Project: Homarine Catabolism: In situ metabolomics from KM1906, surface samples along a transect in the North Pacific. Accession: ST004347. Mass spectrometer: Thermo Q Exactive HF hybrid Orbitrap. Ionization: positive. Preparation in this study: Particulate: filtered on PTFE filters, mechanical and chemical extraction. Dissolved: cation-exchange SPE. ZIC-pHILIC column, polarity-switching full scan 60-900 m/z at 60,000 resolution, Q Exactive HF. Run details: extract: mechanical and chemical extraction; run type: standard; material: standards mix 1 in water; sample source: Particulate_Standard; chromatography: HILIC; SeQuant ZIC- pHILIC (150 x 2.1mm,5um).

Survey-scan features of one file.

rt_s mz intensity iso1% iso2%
693 200.968 7.5e4 - -
693 182.048 4.8e4 - -
693 150.065 3.8e4 - -
693 551.051 3.7e4 - -
693 170.043 3.0e4 - -
693 114.111 2.3e4 - -
693 139.112 2.0e4 - -
694 167.987 2.2e4 - -
694 139.075 2.2e4 - -
694 130.967 2.2e4 - -
695 177.033 7.1e4 - -
695 399.109 5.3e4 - -
695 332.068 3.2e4 - -
695 143.040 2.8e4 - -
696 343.124 8.3e4 - -
696 82.066 4.9e4 - -
696 127.087 3.6e4 - -
696 130.123 2.8e4 - -
696 72.045 2.6e4 - -
696 202.144 2.4e4 - -
696 270.148 2.4e4 - -
696 214.180 2.2e4 - -
696 547.057 1.9e4 - -
697 289.092 4.7e4 - -
697 418.155 4.3e4 - -
697 214.006 4.2e4 - -
697 125.090 3.8e4 - -
697 446.187 3.8e4 - -
697 231.159 2.1e4 - -
697 140.107 2.1e4 - -
697 152.057 2.0e4 - -
698 105.068 7.9e4 - -
698 167.093 6.3e4 - -
698 457.115 3.9e4 - -
698 181.014 3.8e4 - -
698 534.141 3.7e4 - -
698 707.222 3.7e4 - -
698 371.327 3.1e4 - -
698 117.960 2.2e4 - -
698 85.029 8.2e4 - -
698 163.060 7.2e4 - -
698 411.989 4.6e4 - -
698 79.042 4.0e4 - -
698 490.177 3.8e4 - -
698 152.118 3.7e4 - -
698 176.139 3.1e4 - -
698 87.058 3.0e4 - -
698 138.066 2.9e4 - -
698 174.113 2.5e4 - -
698 404.176 2.3e4 - -
699 368.097 6.6e4 - -
699 226.038 6.2e4 - -
699 349.132 6.2e4 - -
699 146.092 5.1e4 - -
699 170.118 3.6e4 - -
699 138.055 2.5e4 - -
699 109.029 2.3e4 - -
700 180.087 7.2e4 - -
700 388.181 6.7e4 - -
700 323.102 5.6e4 - -
700 298.053 5.3e4 - -
700 169.041 4.6e4 - -
700 202.071 4.2e4 - -
700 144.138 3.9e4 - -
700 178.123 3.9e4 - -
700 142.004 3.8e4 - -
700 412.104 3.4e4 - -
700 181.997 2.8e4 - -
700 264.990 2.8e4 - -
700 101.060 2.6e4 - -
700 93.070 2.6e4 - -
700 125.107 2.4e4 - -
701 141.983 6.6e4 - -
701 576.194 6.5e4 - -
701 142.123 3.7e4 - -
701 524.099 3.6e4 - -
701 359.060 3.4e4 - -
701 139.050 3.2e4 - -
701 388.090 3.2e4 - -
701 340.083 2.8e4 - -
701 140.986 2.8e4 - -
701 99.045 2.7e4 - -
701 203.139 2.6e4 - -
701 239.128 2.5e4 - -
702 357.061 9.3e4 - -
702 115.087 8.7e4 - -
702 126.022 4.3e4 - -
702 554.124 3.8e4 - -
702 195.122 3.7e4 - -
702 548.172 3.5e4 - -
702 211.097 3.3e4 - -
702 485.975 3.1e4 - -
702 89.060 2.0e4 - -
702 211.169 1.9e4 - -
703 97.065 3.8e4 - -
703 128.107 2.8e4 - -
703 368.425 2.7e4 - -
703 145.097 2.6e4 - -
703 680.480 2.2e4 - -
703 71.050 2.1e4 - -
